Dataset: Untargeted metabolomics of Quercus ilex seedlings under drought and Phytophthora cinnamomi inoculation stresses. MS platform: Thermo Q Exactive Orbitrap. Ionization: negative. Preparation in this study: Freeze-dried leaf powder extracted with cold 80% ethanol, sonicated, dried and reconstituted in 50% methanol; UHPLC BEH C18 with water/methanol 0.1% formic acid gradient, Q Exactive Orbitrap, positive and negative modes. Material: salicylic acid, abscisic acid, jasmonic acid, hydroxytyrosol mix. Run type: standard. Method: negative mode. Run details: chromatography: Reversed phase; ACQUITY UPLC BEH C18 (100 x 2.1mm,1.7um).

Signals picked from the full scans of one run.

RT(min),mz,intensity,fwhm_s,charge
10.49,112.4169,4.0e5,3,-
10.49,325.2000,3.6e5,15,-
10.49,423.1612,2.7e5,15,-
10.49,395.1668,2.3e5,15,-
10.49,96.9723,1.9e5,14,-
10.49,801.0955,1.5e5,15,-
10.49,646.8555,1.4e5,47,-
10.49,328.1925,1.3e5,12,-
10.49,278.9373,1.2e5,9,-
10.49,390.8739,1.1e5,11,-
10.49,721.8630,9.2e4,7,-
10.49,155.8742,9.0e4,12,-
10.50,529.1463,1.1e6,17,-
10.50,462.1625,6.1e5,17,-
10.50,445.1436,4.1e5,15,1
10.50,455.1422,3.6e5,16,-
10.50,665.1212,3.5e5,16,-
10.50,733.1084,2.4e5,18,-
10.50,581.1184,2.0e5,15,-
10.50,480.8699,1.5e5,6,-
10.50,542.8402,1.5e5,37,-
10.50,113.0054,1.3e5,10,-
10.50,172.9412,1.3e5,32,-
10.51,377.1613,9.7e5,4,-
10.51,112.4183,5.5e5,20,-
10.51,113.5576,5.5e5,24,-
10.51,513.1309,3.1e5,15,-
10.51,265.9505,1.4e5,136,-
10.51,649.1075,9.4e4,4,-
10.51,269.1216,9.1e4,13,-
10.53,132.9482,1.7e5,101,-
10.53,174.9637,1.3e5,6,-
10.53,702.8774,1.3e5,33,-
10.53,266.8821,1.2e5,11,-
10.53,159.0298,1.2e5,23,-
10.53,584.8839,8.7e4,9,-
10.54,113.9262,3.0e5,185,-
10.54,114.9492,2.5e5,80,-
10.54,100.9370,2.1e5,32,-
10.54,112.9987,1.9e5,24,-
